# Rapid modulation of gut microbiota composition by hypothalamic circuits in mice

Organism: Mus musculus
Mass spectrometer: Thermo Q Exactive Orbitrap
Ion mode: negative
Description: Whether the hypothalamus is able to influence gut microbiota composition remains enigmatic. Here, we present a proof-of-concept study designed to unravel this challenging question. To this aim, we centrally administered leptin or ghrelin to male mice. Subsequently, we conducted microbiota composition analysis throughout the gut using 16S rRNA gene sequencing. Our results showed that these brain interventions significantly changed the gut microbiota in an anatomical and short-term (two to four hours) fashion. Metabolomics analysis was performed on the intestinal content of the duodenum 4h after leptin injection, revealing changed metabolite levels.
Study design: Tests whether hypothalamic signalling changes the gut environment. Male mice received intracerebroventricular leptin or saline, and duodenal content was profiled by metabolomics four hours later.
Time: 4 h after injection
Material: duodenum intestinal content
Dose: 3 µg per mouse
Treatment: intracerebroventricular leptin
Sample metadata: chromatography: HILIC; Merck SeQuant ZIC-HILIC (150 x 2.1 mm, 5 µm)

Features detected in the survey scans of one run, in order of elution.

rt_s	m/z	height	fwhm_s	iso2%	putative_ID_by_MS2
669	61.9883	4.7e6	10	-
669	135.0311	3.7e6	13	-
669	331.1624	3.2e6	10	-
669	304.1514	1.8e6	10	-
669	115.0050	1.5e6	29	-
669	274.1405	1.1e6	13	-
669	170.0140	1.1e6	13	-
669	126.9372	9.9e5	16	-
669	72.0092	8.7e5	10	-
673	80.9754	1.8e6	29	-
673	302.1356	9.5e5	13	-
676	130.0634	9.0e7	10	-
676	88.0410	2.3e7	13	-
676	176.0685	2.1e6	10	-
679	91.0044	2.0e8	22	-
679	245.0432	9.7e6	13	-	C6H14O8P-
679	198.0503	1.2e6	13	-
682	110.9866	1.1e7	13	-
682	78.9594	1.4e6	13	-
685	159.0786	3.3e6	13	-
685	108.0137	2.9e6	10	-
685	203.1043	1.1e6	13	-
692	146.0471	5.3e7	10	-
692	214.0340	1.3e7	10	-
692	236.0156	1.0e7	10	-
692	128.0366	3.0e6	19	-
692	168.0288	2.7e6	10	-
695	112.9911	1.9e6	26	-
695	112.9824	1.2e6	13	-
698	112.9870	2.3e8	22	1
698	248.9606	5.1e7	16	2
698	180.9740	5.1e7	19	1
698	316.9482	3.1e7	16	2
698	384.9355	1.8e7	16	2
698	452.9226	1.0e7	16	2
698	306.0765	6.0e6	13	-
698	520.9094	5.5e6	16	-
698	328.0585	4.4e6	13	-
698	588.8978	3.7e6	16	-
698	396.0461	2.5e6	13	-
698	656.8860	2.0e6	16	-
698	464.0335	9.3e5	13	-
701	112.9831	1.5e6	19	-
701	225.0620	1.0e6	19	-
708	92.0077	4.7e6	67	-
711	145.0630	1.8e7	13	-
711	213.0499	7.1e6	13	-
711	281.0365	2.5e6	13	-
711	349.0243	1.4e6	10	-
721	91.0044	2.0e8	58	-
721	131.0474	2.7e7	10	1
721	172.0237	2.2e6	13	-
721	199.0343	1.7e6	13	-
721	189.0888	1.6e6	13	-
721	113.0370	1.1e6	10	-
724	133.0155	1.4e7	16	-
724	171.0074	5.0e6	13	5
724	231.0184	3.6e6	10	-
727	132.0315	1.4e7	13	-
730	61.9883	2.9e6	16	-
733	219.0991	1.4e6	13	-
746	146.9671	1.2e6	32	-
750	175.0733	1.9e6	19	-
753	91.0017	1.3e6	65	-
753	80.9753	1.1e6	52	-
756	174.0893	8.7e6	13	-
756	131.0837	2.0e6	13	-
756	237.0842	9.0e5	13	-
759	112.0529	1.9e6	39	-
763	214.0493	3.0e7	10	1
769	91.0044	2.1e8	26	1
769	128.0367	3.8e6	26	-
772	231.9319	2.1e6	55	-
775	133.0155	2.4e7	67	1
775	96.9705	2.9e6	22	-
775	195.0517	1.9e6	84	-
779	61.9883	4.6e6	58	-
779	112.0530	1.8e6	19	-
779	205.0835	1.2e6	23	-
782	131.0475	1.0e6	13	-
792	91.0044	2.0e8	71	-
792	128.0368	2.4e6	35	-
795	61.9883	4.7e6	29	-
795	146.9672	1.0e6	22	-
798	267.1460	1.1e6	13	-
798	245.9843	9.8e5	55	-
808	302.1014	5.7e7	13	2
808	242.0802	5.9e6	13	-	C7H17NO6P-
808	559.2042	3.0e6	13	-
814	112.0530	2.3e6	42	-
814	93.0086	2.1e6	13	-
817	161.0579	1.2e6	13	-
820	231.9319	1.6e6	61	-
830	61.9883	5.0e6	19	-
836	191.0682	2.1e6	13	-
836	130.0886	1.9e6	13	-
839	61.9883	5.3e6	26	-
849	128.0366	2.8e6	52	-
852	92.0076	4.8e6	71	-
852	80.9752	1.4e6	71	-
856	91.0017	1.5e6	45	-
859	61.9883	5.5e6	19	-
862	146.9671	2.3e6	49	-
872	91.0043	2.1e8	13	-
872	93.0086	2.1e6	77	-
875	133.0155	1.1e7	81	-
878	228.0649	2.0e7	16	1
878	168.0441	3.1e6	16	-
881	91.0044	2.1e8	52	-
885	112.0529	2.9e6	68	-
885	130.0885	1.4e6	13	-
891	61.9883	4.1e6	13	-
898	130.0886	1.0e6	13	-
904	96.9610	8.2e6	13	-
904	194.9282	6.7e6	13	-
904	112.0530	3.0e6	35	-
904	231.9319	1.8e6	26	-
907	92.0077	4.9e6	39	-
907	91.0014	1.5e6	48	-
911	61.9883	5.8e6	19	-
911	128.0366	2.3e6	39	-
930	61.9883	6.1e6	38	-
930	158.9796	2.0e6	55	14
930	93.0088	1.7e6	26	-
943	160.8431	1.2e6	55	-
943	162.8402	1.1e6	55	-
943	187.8617	1.0e6	55	58
946	80.9753	1.3e6	64	-
949	91.0043	2.2e8	32	1
949	128.0366	3.3e6	26	-
952	146.9671	4.0e6	51	-
959	61.9883	5.9e6	10	-
959	91.0014	1.5e6	39	-
965	92.0076	4.9e6	16	-
968	154.0633	2.3e7	16	-
968	163.0745	3.4e6	16	-
968	133.0155	2.8e6	67	-
968	217.0582	2.7e6	16	-
968	309.1315	1.7e6	13	-
978	112.0529	2.7e6	32	-
984	92.0076	5.5e6	32	-
991	173.1053	7.3e6	13	-
994	91.0043	2.3e8	45	-
994	80.9752	1.3e6	48	-
997	112.0529	2.3e6	13	-
1004	61.9883	5.9e6	93	-
1013	89.0251	5.1e6	135	-
1013	112.0529	2.2e6	64	-
1033	92.0076	5.1e6	25	-
1033	91.0016	1.7e6	67	-
1039	61.9883	6.2e6	19	-
1042	162.8402	1.3e6	26	-
1045	91.0043	2.3e8	38	-
1045	61.9883	5.8e6	22	-
1055	80.9752	1.3e6	90	-
1071	61.9883	6.1e6	145	-
1081	61.9883	6.0e6	16	-
1081	112.0529	1.8e6	42	-
1084	91.0044	2.2e8	35	-
1109	80.9752	1.1e6	42	-
1129	89.0251	4.9e6	87	-
1138	92.0076	5.2e6	19	-
1154	91.0043	2.3e8	16	-
1154	160.8431	4.2e6	61	-
1170	146.9672	7.4e6	250	-
1183	93.0087	2.2e6	22	-
1186	91.0014	1.4e6	13	-
1193	91.0044	2.1e8	13	1
1193	112.0529	1.5e6	260	-
1196	214.8806	2.8e6	84	-
1196	216.8773	8.9e5	80	-
1199	91.0043	2.4e8	13	1
1199	187.8619	7.7e6	93	-
1199	160.8431	5.1e6	32	-
1199	189.8589	4.9e6	93	-
1199	126.9372	1.0e6	922	-
1212	91.0043	2.4e8	26	-
1212	135.0326	1.1e6	726	-
1219	91.0015	2.0e6	58	-
1229	174.9569	2.9e6	45	-
1238	128.0366	3.1e6	51	-
1248	61.9883	5.6e6	45	-
1251	91.0017	1.8e6	61	-
1254	91.0044	2.3e8	26	-
1267	89.0251	4.5e6	58	-
1273	164.8371	1.6e6	48	-
1273	80.9753	1.5e6	148	-
1277	91.0044	2.4e8	55	-
1277	160.8431	5.7e6	42	-
1290	164.8371	1.3e6	13	-
1296	160.8431	7.2e6	87	-
1322	80.9753	1.0e6	48	-
1325	91.0043	2.3e8	19	-
1344	61.9882	5.0e6	13	-
1364	91.0043	2.3e8	22	-
1380	93.0086	2.3e6	80	-
1383	92.0076	5.3e6	32	-
1383	160.8431	4.9e6	32	-
1386	80.9752	1.5e6	87	-
1396	61.9883	5.3e6	13	-
